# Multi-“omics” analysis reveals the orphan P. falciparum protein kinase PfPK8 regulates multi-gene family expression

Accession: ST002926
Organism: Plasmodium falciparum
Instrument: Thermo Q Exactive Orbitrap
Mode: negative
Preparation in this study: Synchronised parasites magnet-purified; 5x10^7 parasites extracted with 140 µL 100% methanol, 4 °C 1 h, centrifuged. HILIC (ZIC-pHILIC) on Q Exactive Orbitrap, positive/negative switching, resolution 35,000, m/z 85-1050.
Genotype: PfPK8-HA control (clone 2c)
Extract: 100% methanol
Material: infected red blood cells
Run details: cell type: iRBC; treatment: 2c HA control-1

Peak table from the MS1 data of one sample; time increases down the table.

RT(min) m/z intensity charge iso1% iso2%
4.54 227.129 2.2e5 - - -
4.54 163.077 1.9e5 - - -
4.54 91.022 1.5e5 - - -
4.54 144.111 9.5e4 - - -
4.54 311.140 6.1e4 - - -
4.54 88.040 6.0e4 - - -
4.54 636.494 5.6e4 - - -
4.55 215.165 1.3e5 - - -
4.55 88.286 5.1e4 - - -
4.57 813.549 6.0e4 - - -
4.58 206.163 1.0e5 - - -
4.60 327.218 9.6e4 - - -
4.60 217.144 8.4e4 - - -
4.60 838.555 6.8e4 - - -
4.60 94.068 6.3e4 - - -
4.61 119.050 5.9e4 - - -
4.61 141.092 5.7e4 - - -
4.63 280.265 4.8e5 - - -
4.63 131.091 7.8e4 - - -
4.63 769.563 5.3e4 - - -
4.64 255.262 2.1e5 - - -
4.64 255.197 1.4e5 - - -
4.64 583.346 7.9e4 - - -
4.64 155.072 7.5e4 - - -
4.64 137.941 5.7e4 - - -
4.66 142.100 3.7e5 - - -
4.66 476.279 1.1e5 - - -
4.66 271.119 8.2e4 - - -
4.66 554.347 7.1e4 - - -
4.66 231.088 5.9e4 - - -
4.66 193.072 5.9e4 - - -
4.66 98.967 5.7e4 - - -
4.68 285.207 4.5e5 1 21 -
4.68 480.309 2.0e5 1 14 -
4.68 111.082 6.1e4 - - -
4.69 185.119 4.1e5 1 12 -
4.69 229.108 3.4e5 1 14 -
4.69 478.294 3.1e5 1 32 -
4.69 201.150 9.8e4 - - -
4.69 500.279 8.3e4 - - -
